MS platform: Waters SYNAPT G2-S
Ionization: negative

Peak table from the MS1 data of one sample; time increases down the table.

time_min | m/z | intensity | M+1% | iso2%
6.44 | 682.195 | 5.8e2 | - | -
6.44 | 990.196 | 5.2e2 | - | -
6.44 | 515.094 | 4.4e2 | - | -
6.44 | 515.136 | 4.2e2 | - | -
6.46 | 277.021 | 1.4e3 | - | -
6.46 | 626.296 | 1.3e3 | - | -
6.46 | 297.076 | 1.1e3 | - | -
6.46 | 275.005 | 1.1e3 | - | -
6.46 | 922.205 | 1.0e3 | 52 | -
6.46 | 265.109 | 9.3e2 | - | -
6.46 | 514.892 | 7.8e2 | - | -
6.46 | 515.172 | 5.4e2 | - | -
6.46 | 516.197 | 5.3e2 | - | -
6.46 | 802.199 | 4.7e2 | - | -
6.47 | 500.269 | 2.0e3 | - | -
6.47 | 236.096 | 1.5e3 | - | -
6.47 | 609.766 | 1.5e3 | 71 | -
6.47 | 378.202 | 7.8e2 | - | -
6.47 | 263.129 | 7.2e2 | - | -
6.47 | 660.342 | 6.0e2 | - | -
6.47 | 265.145 | 5.4e2 | - | -
6.49 | 253.050 | 2.6e3 | - | -
6.49 | 261.114 | 1.0e3 | - | -
6.49 | 327.134 | 7.9e2 | - | -
6.49 | 331.116 | 6.2e2 | - | -
6.51 | 267.160 | 2.3e3 | - | -
6.51 | 273.170 | 1.1e3 | - | -
6.51 | 365.196 | 1.0e3 | - | -
6.51 | 646.317 | 7.8e2 | 66 | -
6.51 | 471.242 | 7.4e2 | - | -
6.51 | 483.235 | 6.6e2 | - | -
6.51 | 435.201 | 5.5e2 | - | -
6.51 | 379.169 | 4.6e2 | - | -
6.52 | 211.043 | 2.3e3 | - | -
6.52 | 257.082 | 1.6e3 | - | -
6.52 | 363.180 | 1.3e3 | - | -
6.52 | 286.111 | 8.1e2 | - | -
6.52 | 642.227 | 7.7e2 | - | -
6.52 | 710.211 | 5.7e2 | - | -
6.52 | 513.206 | 5.7e2 | - | -
6.52 | 624.280 | 4.6e2 | - | -
6.54 | 716.229 | 4.3e3 | 30 | -
6.54 | 784.216 | 2.3e3 | 42 | -
6.54 | 570.227 | 1.2e3 | - | -
6.54 | 852.202 | 1.0e3 | - | -
6.54 | 596.221 | 8.6e2 | - | -
6.54 | 364.182 | 7.3e2 | - | -
6.54 | 534.250 | 6.7e2 | - | -
6.54 | 421.139 | 6.2e2 | - | -
6.54 | 664.207 | 6.1e2 | - | -
6.54 | 1049.531 | 5.6e2 | - | -
6.54 | 920.190 | 4.8e2 | - | -
6.54 | 513.304 | 4.5e2 | - | -
6.56 | 317.150 | 4.0e3 | - | -
6.56 | 510.251 | 1.9e3 | - | -
6.56 | 433.220 | 1.7e3 | - | -
6.56 | 411.200 | 1.4e3 | - | -
6.56 | 301.143 | 1.3e3 | - | -
6.56 | 393.193 | 1.2e3 | - | -
6.56 | 415.178 | 9.8e2 | - | -
6.56 | 494.253 | 7.6e2 | - | -
6.56 | 339.178 | 7.2e2 | - | -
6.56 | 273.062 | 5.9e2 | - | -
6.56 | 172.958 | 4.3e2 | - | -
6.58 | 353.052 | 3.1e3 | - | -
6.58 | 315.123 | 2.1e3 | 23 | -
6.58 | 347.243 | 1.9e3 | - | -
6.58 | 544.271 | 1.3e3 | - | -
6.58 | 543.257 | 1.1e3 | - | -
6.58 | 612.241 | 7.1e2 | - | -
6.58 | 197.951 | 5.6e2 | - | -
6.59 | 566.275 | 2.9e3 | - | -
6.59 | 337.075 | 2.6e3 | - | -
6.59 | 243.124 | 2.1e3 | - | -
6.59 | 544.276 | 1.3e3 | - | -
6.59 | 134.062 | 1.1e3 | - | -
6.59 | 885.931 | 9.0e2 | 113 | -
6.59 | 519.330 | 8.1e2 | - | -
6.59 | 528.305 | 5.6e2 | - | -
6.59 | 698.359 | 5.0e2 | - | -
6.59 | 484.234 | 4.7e2 | - | -
6.59 | 634.259 | 4.4e2 | - | -
6.62 | 265.106 | 1.9e3 | - | -
6.62 | 491.261 | 1.3e3 | 28 | -
6.62 | 528.260 | 7.1e2 | - | -
6.62 | 380.973 | 6.7e2 | - | -
6.62 | 221.080 | 6.5e2 | - | -
6.62 | 559.248 | 6.4e2 | - | -
6.62 | 309.039 | 4.7e2 | - | -
6.64 | 423.274 | 3.4e3 | - | -
6.64 | 471.224 | 1.5e3 | - | -
6.64 | 349.201 | 7.7e2 | - | -
6.64 | 598.264 | 4.2e2 | - | -
6.66 | 335.089 | 7.6e2 | - | -
6.66 | 415.229 | 7.1e2 | - | -
6.66 | 515.186 | 5.6e2 | - | -
6.66 | 345.098 | 5.4e2 | - | -
6.66 | 611.328 | 5.4e2 | - | -
6.66 | 494.289 | 4.5e2 | - | -
6.66 | 566.263 | 4.3e2 | - | -
